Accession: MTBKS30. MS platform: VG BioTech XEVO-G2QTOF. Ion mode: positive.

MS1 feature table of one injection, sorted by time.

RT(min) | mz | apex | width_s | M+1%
11.26 | 235.136 | 1.4e2 | 21 | -
11.26 | 349.169 | 1.3e2 | 9 | -
11.27 | 207.158 | 3.2e2 | 23 | -
11.27 | 181.118 | 2.3e2 | 10 | -
11.27 | 365.164 | 2.2e2 | 14 | -
11.27 | 198.147 | 2.0e2 | 9 | -
11.29 | 423.313 | 1.6e2 | 12 | -
11.30 | 158.118 | 5.5e2 | 13 | -
11.30 | 599.411 | 4.4e2 | 13 | -
11.30 | 124.086 | 4.2e2 | 7 | -
11.30 | 236.143 | 3.2e2 | 28 | -
11.30 | 349.177 | 2.2e2 | 6 | -
11.30 | 184.985 | 2.0e2 | 10 | -
11.30 | 737.479 | 1.9e2 | 10 | -
11.30 | 635.401 | 1.7e2 | 10 | -
11.30 | 284.332 | 1.6e2 | 7 | -
11.30 | 233.077 | 1.5e2 | 7 | -
11.30 | 541.224 | 1.1e2 | 7 | -
11.32 | 661.416 | 1.8e2 | 9 | -
11.32 | 381.170 | 1.6e2 | 10 | -
11.32 | 283.172 | 1.5e2 | 9 | -
11.32 | 140.106 | 1.4e2 | 28 | -
11.35 | 112.086 | 3.0e2 | 38 | -
11.35 | 351.193 | 2.9e2 | 9 | -
11.35 | 526.231 | 2.8e2 | 11 | -
11.35 | 231.100 | 2.3e2 | 13 | -
11.35 | 70.065 | 1.2e2 | 40 | -
11.37 | 226.179 | 5.9e2 | 8 | -
11.38 | 639.293 | 2.9e2 | 9 | -
11.38 | 182.186 | 1.5e2 | 8 | -
11.38 | 447.288 | 1.4e2 | 5 | -
11.40 | 187.127 | 1.5e2 | 12 | -
11.42 | 638.264 | 3.7e2 | 6 | -
11.42 | 648.242 | 3.1e2 | 5 | -
11.44 | 207.155 | 2.5e2 | 14 | -
11.44 | 115.086 | 1.4e2 | 19 | -
11.48 | 135.079 | 2.6e2 | 6 | -
11.48 | 399.195 | 1.6e2 | 10 | -
11.48 | 365.169 | 1.4e2 | 12 | -
11.48 | 517.349 | 1.1e2 | 9 | -
11.49 | 653.288 | 3.1e2 | 6 | -
11.49 | 207.160 | 2.4e2 | 14 | -
11.49 | 198.153 | 1.6e2 | 10 | -
11.49 | 234.962 | 1.6e2 | 8 | -
11.51 | 534.316 | 6.1e2 | 6 | 49
11.51 | 501.838 | 5.1e2 | 10 | -
11.51 | 986.652 | 3.9e2 | 15 | 43
11.51 | 336.319 | 3.8e2 | 5 | -
11.51 | 167.036 | 3.4e2 | 5 | -
11.51 | 513.313 | 3.1e2 | 9 | -
11.51 | 855.552 | 2.3e2 | 16 | -
11.51 | 337.330 | 2.2e2 | 3 | -
11.51 | 351.189 | 1.9e2 | 8 | -
11.52 | 490.284 | 5.8e2 | 8 | 30
11.52 | 479.827 | 3.8e2 | 10 | -
11.52 | 490.793 | 3.5e2 | 12 | -
11.52 | 409.274 | 3.3e2 | 7 | -
11.52 | 523.849 | 2.9e2 | 11 | -
11.52 | 242.283 | 2.8e2 | 9 | -
11.52 | 987.641 | 2.6e2 | 8 | -
11.52 | 425.152 | 2.3e2 | 5 | -
11.52 | 491.301 | 2.1e2 | 10 | -
11.52 | 1029.686 | 1.9e2 | 6 | -
11.52 | 457.810 | 1.7e2 | 8 | -
11.52 | 236.150 | 1.6e2 | 15 | -
11.52 | 469.282 | 1.2e2 | 10 | -
11.54 | 876.667 | 3.3e2 | 8 | -
11.54 | 833.646 | 2.0e2 | 11 | -
11.54 | 153.132 | 1.6e2 | 11 | -
11.54 | 200.125 | 1.4e2 | 20 | -
11.54 | 856.567 | 1.4e2 | 11 | -
11.54 | 593.286 | 1.3e2 | 11 | -
11.54 | 231.103 | 1.2e2 | 10 | -
11.56 | 468.277 | 4.1e2 | 10 | 33
11.56 | 534.824 | 4.1e2 | 9 | -
11.56 | 367.186 | 3.0e2 | 10 | -
11.56 | 744.582 | 2.5e2 | 13 | -
11.56 | 876.675 | 2.2e2 | 9 | -
11.56 | 722.467 | 1.7e2 | 18 | 61
11.56 | 767.483 | 1.6e2 | 5 | -
11.56 | 353.208 | 1.5e2 | 19 | -
11.57 | 656.533 | 5.7e2 | 6 | -
11.57 | 788.617 | 3.6e2 | 8 | 56
11.57 | 135.081 | 3.6e2 | 5 | -
11.57 | 744.598 | 3.0e2 | 8 | -
11.57 | 502.346 | 2.7e2 | 11 | -
11.57 | 535.315 | 2.2e2 | 9 | -
11.57 | 635.419 | 2.0e2 | 12 | -
11.57 | 745.570 | 1.6e2 | 9 | -
11.57 | 812.551 | 1.5e2 | 8 | -
11.57 | 556.327 | 1.3e2 | 12 | 109
11.57 | 191.958 | 1.3e2 | 19 | -
11.61 | 612.504 | 5.3e2 | 5 | -
11.61 | 568.481 | 5.1e2 | 5 | -
11.61 | 200.165 | 3.0e2 | 13 | -
11.61 | 547.360 | 1.6e2 | 10 | -
11.61 | 480.318 | 1.5e2 | 5 | -
11.61 | 339.349 | 1.5e2 | 6 | -
11.61 | 375.214 | 1.2e2 | 9 | -
11.61 | 543.355 | 1.1e2 | 11 | -
11.62 | 722.507 | 4.3e2 | 9 | -
11.62 | 524.452 | 3.9e2 | 7 | -
11.62 | 608.299 | 3.2e2 | 7 | -
11.62 | 458.332 | 2.3e2 | 8 | -
11.62 | 254.150 | 2.0e2 | 10 | -
11.62 | 236.963 | 1.5e2 | 12 | -
11.62 | 471.310 | 1.4e2 | 11 | -
11.64 | 490.299 | 5.6e2 | 8 | -
11.64 | 170.093 | 2.2e2 | 10 | -
11.64 | 480.437 | 1.8e2 | 10 | -
11.65 | 171.149 | 3.9e2 | 18 | -
11.65 | 425.162 | 2.4e2 | 11 | -
11.65 | 568.473 | 2.4e2 | 7 | -
11.65 | 235.177 | 2.0e2 | 8 | -
11.65 | 290.149 | 1.5e2 | 4 | -
11.65 | 187.130 | 1.3e2 | 7 | -
11.65 | 645.223 | 1.1e2 | 7 | -
11.67 | 897.622 | 3.7e2 | 7 | -
11.67 | 941.584 | 2.8e2 | 3 | -
11.67 | 855.586 | 2.6e2 | 8 | -
11.67 | 235.182 | 2.1e2 | 24 | -
11.67 | 383.187 | 1.5e2 | 15 | -
11.67 | 661.422 | 1.2e2 | 4 | -
11.68 | 158.116 | 5.9e2 | 17 | -
11.68 | 143.125 | 3.3e2 | 34 | -
11.68 | 413.290 | 2.7e2 | 9 | -
11.68 | 679.439 | 2.0e2 | 10 | -
11.68 | 338.336 | 1.8e2 | 7 | -
11.68 | 502.375 | 1.3e2 | 7 | -
11.69 | 354.410 | 4.2e2 | 21 | -
11.69 | 419.320 | 3.9e2 | 8 | -
11.69 | 353.210 | 3.5e2 | 14 | -
11.69 | 722.496 | 3.4e2 | 5 | -
11.69 | 233.086 | 1.7e2 | 4 | -
11.69 | 347.185 | 1.5e2 | 9 | -
11.69 | 331.156 | 1.4e2 | 20 | -
11.69 | 469.272 | 1.2e2 | 13 | -
11.69 | 491.291 | 1.2e2 | 5 | -
11.70 | 225.168 | 5.8e2 | 30 | -
11.70 | 351.189 | 4.7e2 | 7 | 15
11.70 | 236.140 | 2.4e2 | 8 | -
11.73 | 349.180 | 5.7e2 | 12 | -
11.73 | 367.186 | 3.9e2 | 4 | -
11.73 | 231.097 | 3.2e2 | 12 | -
11.73 | 381.161 | 3.0e2 | 6 | -
11.73 | 136.019 | 2.0e2 | 6 | -
11.73 | 367.199 | 1.7e2 | 7 | -
11.74 | 409.165 | 3.0e2 | 9 | -
11.74 | 363.159 | 2.6e2 | 14 | -
11.74 | 284.331 | 2.6e2 | 14 | -
11.74 | 429.233 | 2.2e2 | 7 | -
11.74 | 411.162 | 1.4e2 | 8 | -
11.74 | 437.305 | 1.3e2 | 3 | -
11.74 | 139.913 | 1.3e2 | 8 | -
11.74 | 184.985 | 1.3e2 | 22 | -
11.75 | 637.421 | 2.3e2 | 13 | -
11.75 | 170.097 | 2.2e2 | 25 | -
11.75 | 198.150 | 1.9e2 | 8 | -
11.75 | 277.105 | 1.8e2 | 9 | -
11.75 | 235.133 | 1.4e2 | 9 | -
11.75 | 187.122 | 1.4e2 | 8 | -
11.75 | 507.207 | 1.3e2 | 7 | -
11.75 | 247.113 | 1.2e2 | 8 | -
11.75 | 114.091 | 1.2e2 | 6 | -
11.76 | 633.423 | 2.6e2 | 7 | -
11.76 | 207.155 | 2.3e2 | 6 | -
11.76 | 124.081 | 1.4e2 | 5 | -
11.76 | 409.146 | 1.3e2 | 7 | -
11.76 | 441.257 | 1.2e2 | 20 | -
11.76 | 129.065 | 1.2e2 | 8 | -
11.76 | 612.516 | 1.2e2 | 5 | -
11.77 | 233.078 | 2.7e2 | 8 | -
11.77 | 853.548 | 2.0e2 | 4 | -
11.77 | 565.153 | 1.9e2 | 4 | -
11.77 | 509.232 | 1.7e2 | 8 | -
11.77 | 590.415 | 1.3e2 | 9 | -
11.77 | 731.141 | 1.3e2 | 10 | -
11.77 | 355.410 | 1.2e2 | 20 | -
11.78 | 153.139 | 4.6e2 | 27 | 15
11.78 | 226.173 | 3.7e2 | 5 | -
11.78 | 321.137 | 1.3e2 | 7 | -
11.78 | 371.255 | 1.2e2 | 4 | -
11.79 | 429.000 | 1.3e2 | 3 | -
11.80 | 236.143 | 2.7e2 | 6 | -
11.80 | 207.158 | 2.0e2 | 13 | -
11.80 | 941.622 | 1.6e2 | 7 | -
11.80 | 129.110 | 1.3e2 | 16 | -
11.81 | 637.408 | 5.4e2 | 9 | -
11.81 | 633.437 | 2.4e2 | 9 | -
11.81 | 284.339 | 1.9e2 | 4 | -
11.81 | 234.961 | 1.8e2 | 7 | -
11.81 | 837.527 | 1.4e2 | 8 | -
11.81 | 331.145 | 1.2e2 | 7 | -
11.83 | 153.136 | 5.4e2 | 11 | -
11.83 | 365.157 | 2.3e2 | 20 | -
11.83 | 242.280 | 2.1e2 | 8 | -
11.83 | 136.022 | 2.0e2 | 5 | -
11.83 | 202.175 | 1.6e2 | 8 | -
11.84 | 815.510 | 2.9e2 | 7 | -
11.84 | 816.503 | 2.4e2 | 5 | -
11.84 | 182.191 | 2.0e2 | 12 | -
11.84 | 189.961 | 1.3e2 | 8 | -
11.84 | 368.185 | 1.2e2 | 7 | -
11.87 | 707.386 | 4.4e2 | 5 | -
11.87 | 787.430 | 4.2e2 | 7 | 49
11.87 | 747.411 | 3.9e2 | 4 | -
11.87 | 792.561 | 3.7e2 | 5 | -
11.87 | 787.478 | 1.7e2 | 6 | -
11.87 | 565.150 | 1.7e2 | 8 | -
11.87 | 111.020 | 1.5e2 | 9 | -
11.87 | 853.572 | 1.4e2 | 5 | -
11.87 | 613.463 | 1.3e2 | 6 | -
11.89 | 321.319 | 3.1e2 | 3 | -
11.89 | 367.190 | 2.6e2 | 10 | -
11.89 | 399.188 | 1.6e2 | 10 | -
11.90 | 228.195 | 4.9e2 | 3 | -
11.90 | 347.178 | 1.9e2 | 6 | -
11.90 | 413.179 | 1.3e2 | 14 | -
11.91 | 351.193 | 3.3e2 | 6 | -
11.91 | 284.328 | 2.5e2 | 11 | -
11.91 | 200.168 | 1.6e2 | 10 | -
11.91 | 237.146 | 1.3e2 | 17 | -
11.91 | 187.128 | 1.2e2 | 5 | -
11.93 | 234.966 | 2.1e2 | 10 | -
11.93 | 251.188 | 1.4e2 | 7 | -
11.93 | 645.249 | 1.3e2 | 12 | -
11.94 | 515.853 | 3.1e2 | 3 | 59
11.94 | 504.797 | 2.7e2 | 9 | -
11.94 | 170.098 | 2.3e2 | 10 | -
11.94 | 504.327 | 2.1e2 | 5 | -
11.94 | 140.106 | 1.8e2 | 8 | -
11.94 | 1057.708 | 1.3e2 | 4 | 45
11.94 | 59.060 | 1.2e2 | 8 | -
11.95 | 969.638 | 5.4e2 | 10 | 76
11.95 | 1013.673 | 3.5e2 | 10 | 58
11.95 | 527.315 | 3.1e2 | 7 | -
11.95 | 969.676 | 3.0e2 | 7 | -
11.95 | 236.960 | 2.8e2 | 7 | -
11.95 | 607.302 | 2.3e2 | 12 | -
11.95 | 233.077 | 2.2e2 | 9 | -
11.95 | 122.923 | 2.0e2 | 9 | -
11.95 | 570.855 | 1.9e2 | 6 | 68
11.95 | 541.222 | 1.6e2 | 5 | -
11.95 | 393.157 | 1.2e2 | 7 | -
11.96 | 335.197 | 5.0e2 | 23 | -
11.96 | 882.608 | 4.9e2 | 5 | -
11.96 | 240.159 | 3.9e2 | 5 | -
11.96 | 926.639 | 3.6e2 | 11 | 54
11.96 | 482.291 | 3.0e2 | 7 | -
11.96 | 548.841 | 2.8e2 | 13 | 57
11.96 | 537.865 | 2.5e2 | 11 | -
12.00 | 225.171 | 3.1e2 | 8 | -
12.00 | 242.286 | 2.6e2 | 12 | -
12.00 | 494.343 | 2.5e2 | 4 | -
12.00 | 795.545 | 2.5e2 | 4 | -
12.00 | 816.633 | 1.9e2 | 6 | -
12.01 | 838.554 | 2.5e2 | 8 | -
12.01 | 838.593 | 2.2e2 | 6 | -
12.01 | 1013.652 | 2.0e2 | 9 | -
12.01 | 860.661 | 1.9e2 | 8 | -
12.01 | 750.503 | 1.8e2 | 12 | -
12.01 | 200.127 | 1.4e2 | 8 | -
12.01 | 728.612 | 1.4e2 | 3 | -
12.01 | 413.167 | 1.4e2 | 15 | -
12.01 | 353.204 | 1.4e2 | 6 | -
12.01 | 290.147 | 1.3e2 | 5 | -
12.02 | 235.177 | 2.3e2 | 14 | -
12.02 | 207.159 | 1.9e2 | 11 | -
12.02 | 570.351 | 1.9e2 | 5 | -
12.02 | 202.185 | 1.7e2 | 6 | -
12.02 | 707.490 | 1.5e2 | 6 | -
12.02 | 129.064 | 1.3e2 | 7 | -
12.03 | 573.411 | 5.1e2 | 8 | -
12.03 | 661.457 | 5.0e2 | 6 | -
12.03 | 662.471 | 4.0e2 | 4 | 52
12.03 | 367.192 | 2.8e2 | 7 | -
12.03 | 187.122 | 2.7e2 | 3 | -
12.03 | 882.590 | 2.6e2 | 5 | -
12.03 | 200.164 | 2.0e2 | 9 | -
12.03 | 485.343 | 1.5e2 | 5 | -
12.03 | 482.787 | 1.4e2 | 5 | -
12.04 | 705.473 | 2.4e2 | 10 | -
12.04 | 529.393 | 2.3e2 | 10 | -
12.04 | 596.513 | 2.2e2 | 5 | 26
12.04 | 925.587 | 2.0e2 | 5 | -
12.04 | 198.146 | 1.8e2 | 4 | -
12.04 | 428.998 | 1.6e2 | 17 | -
12.04 | 1057.715 | 1.4e2 | 6 | -
12.04 | 383.180 | 1.2e2 | 4 | -
12.05 | 529.382 | 4.7e2 | 5 | -
12.05 | 504.302 | 4.4e2 | 7 | -
12.05 | 354.410 | 4.2e2 | 9 | -
12.05 | 617.421 | 3.2e2 | 5 | -
12.05 | 684.559 | 2.8e2 | 4 | -
12.05 | 728.576 | 2.5e2 | 7 | -
12.05 | 485.324 | 1.8e2 | 4 | -
12.05 | 816.650 | 1.4e2 | 9 | -
12.05 | 326.383 | 1.2e2 | 8 | -
12.06 | 749.538 | 3.6e2 | 4 | -
12.06 | 493.844 | 2.7e2 | 13 | -
12.06 | 121.065 | 2.2e2 | 9 | -
12.06 | 275.129 | 2.0e2 | 13 | -
12.06 | 284.334 | 1.7e2 | 8 | -
12.06 | 641.535 | 1.5e2 | 2 | -
12.06 | 279.097 | 1.3e2 | 4 | -
12.07 | 485.361 | 4.5e2 | 7 | 32
12.07 | 365.177 | 3.0e2 | 5 | -
12.07 | 425.155 | 2.4e2 | 5 | -
12.07 | 335.190 | 2.4e2 | 8 | -
12.07 | 236.146 | 2.3e2 | 7 | -
12.07 | 677.462 | 1.8e2 | 13 | -
12.07 | 508.456 | 1.3e2 | 7 | -
12.07 | 527.232 | 1.2e2 | 4 | -
12.08 | 365.166 | 4.2e2 | 5 | -
12.08 | 367.186 | 4.1e2 | 8 | -
12.08 | 363.157 | 2.9e2 | 11 | -
12.08 | 969.658 | 2.0e2 | 8 | -
12.08 | 369.207 | 1.9e2 | 6 | -
12.08 | 246.118 | 1.4e2 | 5 | -
12.08 | 485.300 | 1.3e2 | 7 | -
12.09 | 135.082 | 2.0e2 | 7 | -
12.09 | 122.920 | 1.7e2 | 5 | -
12.09 | 102.092 | 1.3e2 | 9 | -
12.10 | 441.336 | 3.7e2 | 6 | -
12.10 | 170.096 | 2.2e2 | 13 | -
12.10 | 765.504 | 1.6e2 | 12 | -
12.10 | 706.508 | 1.1e2 | 6 | -
12.13 | 365.151 | 2.3e2 | 5 | -
12.13 | 284.332 | 2.0e2 | 5 | -
12.13 | 428.386 | 1.5e2 | 7 | -
12.13 | 427.161 | 1.2e2 | 8 | -
12.14 | 171.148 | 5.0e2 | 10 | -
12.14 | 153.139 | 4.2e2 | 6 | 17
12.14 | 143.125 | 2.7e2 | 10 | -
12.14 | 429.246 | 2.3e2 | 9 | -
12.14 | 391.279 | 1.2e2 | 9 | -
12.16 | 236.963 | 3.3e2 | 11 | -
12.16 | 235.181 | 3.2e2 | 11 | -
12.16 | 231.100 | 2.8e2 | 11 | -
12.16 | 187.127 | 1.3e2 | 9 | -
12.17 | 349.178 | 6.0e2 | 19 | -
12.17 | 225.169 | 5.5e2 | 4 | -
12.17 | 200.161 | 2.9e2 | 5 | -
12.17 | 251.185 | 2.3e2 | 3 | -
12.17 | 207.161 | 2.1e2 | 10 | -
12.17 | 103.130 | 1.4e2 | 9 | -
12.17 | 129.068 | 1.3e2 | 3 | -
12.17 | 135.074 | 1.2e2 | 10 | -
12.18 | 525.221 | 6.0e2 | 8 | -
12.18 | 351.194 | 5.2e2 | 4 | -
12.18 | 202.181 | 3.0e2 | 5 | -
12.18 | 111.019 | 1.8e2 | 6 | -
12.18 | 114.091 | 1.6e2 | 6 | -
12.18 | 391.282 | 1.4e2 | 9 | -
12.18 | 237.152 | 1.3e2 | 5 | -
12.19 | 335.202 | 4.3e2 | 9 | -
12.19 | 158.156 | 1.2e2 | 4 | -
12.19 | 70.066 | 1.2e2 | 5 | -
12.20 | 158.117 | 3.5e2 | 14 | 20
12.21 | 275.119 | 2.0e2 | 5 | -
12.21 | 509.238 | 1.5e2 | 6 | -
12.21 | 86.079 | 1.5e2 | 7 | -
12.21 | 413.174 | 1.4e2 | 5 | -
12.21 | 721.481 | 1.3e2 | 8 | -
12.22 | 383.183 | 1.6e2 | 9 | -
12.23 | 365.178 | 1.8e2 | 6 | -
12.23 | 363.162 | 1.6e2 | 12 | -
12.23 | 509.223 | 1.3e2 | 6 | -
12.23 | 273.165 | 1.3e2 | 6 | -
12.24 | 202.178 | 2.4e2 | 6 | -
12.27 | 170.094 | 2.5e2 | 7 | -
12.27 | 247.114 | 1.4e2 | 15 | -
12.28 | 153.142 | 4.5e2 | 4 | -
12.28 | 526.232 | 1.9e2 | 12 | -
12.28 | 200.162 | 1.8e2 | 6 | -
12.28 | 399.193 | 1.8e2 | 7 | -
12.29 | 365.159 | 2.9e2 | 5 | -
12.29 | 429.006 | 1.5e2 | 4 | -
12.29 | 347.185 | 1.2e2 | 5 | -
12.30 | 422.304 | 1.1e2 | 8 | -
12.31 | 367.190 | 3.9e2 | 4 | -
12.31 | 121.062 | 1.6e2 | 6 | -
12.31 | 853.578 | 1.2e2 | 7 | -
12.32 | 182.186 | 1.8e2 | 7 | -
12.32 | 349.189 | 1.5e2 | 4 | -
12.32 | 509.235 | 1.2e2 | 8 | -
12.33 | 233.076 | 2.2e2 | 8 | -
12.33 | 187.127 | 1.7e2 | 9 | -
12.33 | 235.137 | 1.5e2 | 4 | -
12.33 | 321.124 | 1.4e2 | 4 | -
12.34 | 202.185 | 1.9e2 | 6 | -
12.35 | 207.158 | 2.2e2 | 7 | -
12.35 | 191.962 | 1.6e2 | 15 | -
12.35 | 202.175 | 1.6e2 | 7 | -
12.35 | 279.096 | 1.5e2 | 7 | -
12.35 | 431.006 | 1.2e2 | 4 | -
12.36 | 171.150 | 3.6e2 | 9 | -
12.37 | 363.151 | 2.4e2 | 10 | -
12.37 | 142.096 | 2.1e2 | 6 | -
12.40 | 242.282 | 2.5e2 | 13 | -
